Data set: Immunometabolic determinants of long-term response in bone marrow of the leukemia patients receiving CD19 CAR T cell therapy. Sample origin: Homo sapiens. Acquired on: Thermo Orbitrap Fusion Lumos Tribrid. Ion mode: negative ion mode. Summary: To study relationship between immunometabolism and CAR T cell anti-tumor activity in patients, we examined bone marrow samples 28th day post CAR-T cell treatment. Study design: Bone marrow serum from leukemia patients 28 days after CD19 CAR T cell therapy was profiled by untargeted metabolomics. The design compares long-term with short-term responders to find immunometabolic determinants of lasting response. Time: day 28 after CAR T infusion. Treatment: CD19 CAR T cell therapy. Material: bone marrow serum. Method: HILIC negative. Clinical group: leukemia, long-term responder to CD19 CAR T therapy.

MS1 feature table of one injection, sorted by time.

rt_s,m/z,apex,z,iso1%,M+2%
375,129.019,1.1e5,-,-,-
375,515.271,9.0e4,-,-,-
375,118.900,8.6e4,-,-,-
375,181.838,7.8e4,-,-,-
375,215.861,7.7e4,-,-,-
375,191.020,2.6e5,-,-,-
375,223.098,1.7e5,-,-,-
375,93.997,1.2e5,-,-,-
376,153.869,1.2e6,-,-,-
376,155.866,7.8e5,-,-,-
376,526.249,3.0e5,1,28,-
376,262.620,2.8e5,2,26,-
376,138.890,2.8e5,-,-,-
376,173.004,2.2e5,-,-,-
376,226.996,1.6e5,-,-,-
376,170.082,1.6e5,-,-,-
376,108.902,1.6e5,-,-,-
376,172.842,1.2e5,-,-,-
376,150.890,1.0e5,-,-,-
376,174.840,1.0e5,-,-,-
376,329.153,9.4e4,-,-,-
376,156.866,9.3e4,-,-,-
376,265.119,8.7e4,-,-,-
376,213.017,7.8e4,-,-,-
376,179.841,7.5e4,-,-,-
376,233.026,7.3e4,-,-,-
376,125.900,7.3e4,-,-,-
376,227.044,7.1e4,-,-,-
377,327.099,8.8e5,1,17,-
377,164.839,2.4e5,-,-,-
377,471.245,1.5e5,1,20,-
377,221.155,1.5e5,-,-,-
377,119.947,1.5e5,-,-,-
377,157.863,1.3e5,-,-,-
377,178.296,1.1e5,-,-,-
377,242.176,1.0e5,-,-,-
377,264.951,1.0e5,-,-,-
377,168.836,9.7e4,-,-,-
377,172.830,9.5e4,-,-,-
377,215.033,8.9e4,-,-,-
377,170.833,1.5e5,-,-,-
377,137.986,1.2e5,-,-,-
377,175.001,1.0e5,-,-,-
377,96.976,8.0e4,-,-,-
377,159.041,7.6e4,-,-,-
378,141.017,1.0e6,1,5,-
378,293.176,6.6e5,1,20,-
378,239.905,3.4e5,-,-,-
378,241.903,2.4e5,-,-,-
378,427.219,1.8e5,1,25,-
378,166.835,1.2e5,-,-,-
378,154.869,1.2e5,-,-,-
378,371.105,1.2e5,-,-,-
378,608.206,7.2e4,1,38,-
378,263.950,7.7e5,-,-,-
378,194.906,4.1e5,-,-,-
378,265.947,2.4e5,-,-,-
378,114.934,2.2e5,-,-,-
378,236.105,1.9e5,1,15,-
378,236.953,1.6e5,-,-,-
378,220.971,1.6e5,-,-,-
378,500.279,1.0e5,-,-,-
378,522.261,8.7e4,-,-,-
378,552.250,7.9e4,-,-,-
378,146.966,7.4e4,-,-,-
378,447.261,7.4e4,-,-,-
379,90.028,4.6e5,-,-,-
379,98.972,8.5e4,-,-,-
379,144.012,7.7e4,-,-,-
380,153.031,6.6e5,-,-,-
380,112.988,2.0e5,-,-,-
380,383.192,1.6e5,-,-,-
380,100.023,1.5e5,-,-,-
380,342.988,1.5e5,-,-,-
380,306.058,1.4e5,-,-,-
380,279.039,1.2e5,-,-,-
380,133.051,1.1e5,-,-,-
380,110.025,8.5e4,-,-,-
380,378.242,2.3e5,-,-,-
380,216.981,9.7e4,-,-,-
380,213.004,9.5e4,-,-,-
381,99.926,6.0e5,-,-,-
381,71.014,1.7e5,-,-,-
381,241.974,1.4e5,-,-,-
381,115.021,1.2e5,-,-,-
381,213.889,1.2e5,-,-,-
381,178.295,1.0e5,-,-,-
381,223.008,7.9e4,-,-,-
381,87.009,1.0e6,1,5,6
381,221.012,7.6e5,-,-,-
381,186.046,6.2e5,-,-,-
381,293.033,1.8e5,-,-,-
381,100.934,1.6e5,-,-,-
381,215.886,7.8e4,-,-,-
381,191.038,7.2e4,-,-,-
382,201.038,4.4e5,-,-,-
382,528.766,3.7e5,-,-,-
382,201.802,3.4e5,-,-,-
382,155.952,2.7e5,-,-,-
382,280.061,2.0e5,-,-,-
382,179.056,1.9e5,-,-,-
382,528.227,1.5e5,-,-,-
382,219.855,1.3e5,-,-,-
382,221.852,1.2e5,-,-,-
382,263.641,1.1e5,-,-,-
382,88.129,9.9e4,-,-,-
382,344.049,7.9e4,-,-,-
382,178.298,7.5e4,-,-,-
383,263.644,1.6e5,-,-,-
383,527.214,1.5e5,-,-,-
383,188.950,1.4e5,-,-,-
383,173.963,9.3e4,-,-,-
384,194.046,8.2e5,1,8,-
384,146.983,7.5e4,-,-,-
384,100.004,1.0e5,-,-,-
384,376.226,7.5e4,-,-,-
385,91.029,6.2e5,-,-,-
385,566.220,2.6e5,1,30,9
385,193.816,1.6e5,-,-,-
385,216.854,1.6e5,-,-,-
385,171.028,1.6e5,-,-,-
385,453.232,1.1e5,-,-,-
385,144.067,9.7e4,-,-,-
385,150.889,8.3e4,-,-,-
385,299.866,7.5e4,-,-,-
385,264.625,7.7e5,2,40,-
385,137.892,7.2e5,-,-,-
385,153.869,5.5e5,-,-,-
385,448.307,5.1e5,1,23,-
385,124.122,5.1e5,-,-,-
385,528.766,4.6e5,1,28,-
385,257.984,3.6e5,1,11,-
385,171.947,3.3e5,-,-,-
385,261.892,2.6e5,-,-,-
385,430.296,2.0e5,1,22,-
385,263.889,1.9e5,-,-,-
385,138.890,1.7e5,-,-,-
385,628.189,1.5e5,-,-,-
385,134.890,1.2e5,-,-,-
385,304.630,1.0e5,-,-,-
385,616.292,8.5e4,-,-,-
385,345.048,7.9e4,-,-,-
385,313.591,7.9e4,-,-,-
385,169.834,7.5e4,-,-,-
385,587.313,7.2e4,-,-,-
386,441.177,2.9e5,1,22,-
386,296.617,1.8e5,2,29,-
386,117.056,1.7e5,-,-,-
386,230.997,9.8e4,-,-,-
386,415.198,9.6e4,-,-,-
386,96.960,9.1e4,-,-,-
386,87.020,7.6e4,-,-,-
387,222.098,8.0e4,-,-,-
387,464.302,9.3e5,-,-,-
387,258.075,4.0e5,1,7,30
387,173.004,1.4e5,-,-,-
387,144.870,1.1e5,-,-,-
387,146.867,9.8e4,-,-,-
388,117.929,4.6e5,-,-,-
388,236.953,1.8e5,-,-,-
388,161.914,1.2e5,-,-,-
388,96.922,1.0e5,-,-,-
388,114.934,2.0e5,-,-,-
388,98.972,1.1e5,-,-,-
388,108.902,8.7e4,-,-,-
389,337.168,1.9e5,2,30,-
389,318.029,1.6e5,-,-,-
389,254.080,1.4e5,-,-,-
389,281.099,9.2e4,-,-,-
390,134.901,1.4e5,-,-,-
390,308.585,1.3e5,2,42,-
390,119.947,2.3e5,-,-,-
390,155.010,1.6e5,-,-,-
390,111.020,1.5e5,-,-,-
390,136.895,1.2e5,-,-,-
391,92.928,8.0e5,-,-,-
391,94.925,5.4e5,-,-,-
391,208.935,5.0e5,-,-,-
391,88.040,4.9e5,-,-,-
391,129.019,2.9e5,-,-,-
391,134.899,2.8e5,-,-,-
391,210.932,2.0e5,-,-,-
391,169.098,1.9e5,-,-,-
391,195.906,1.9e5,-,-,-
391,132.923,1.6e5,-,-,-
391,250.982,1.2e5,-,-,-
391,134.891,1.0e5,-,-,-
391,133.051,9.2e4,-,-,-
391,393.052,7.1e4,-,-,-
391,194.906,1.3e6,-,-,-
391,100.934,9.4e5,-,-,-
391,148.049,8.4e5,1,9,-
391,147.045,6.0e5,-,-,-
391,257.984,3.8e5,1,11,-
391,247.078,3.3e5,1,13,-
391,115.921,3.1e5,-,-,-
391,261.041,2.7e5,-,-,-
391,246.075,2.2e5,-,-,-
391,222.030,1.5e5,-,-,-
391,394.055,1.1e5,-,-,-
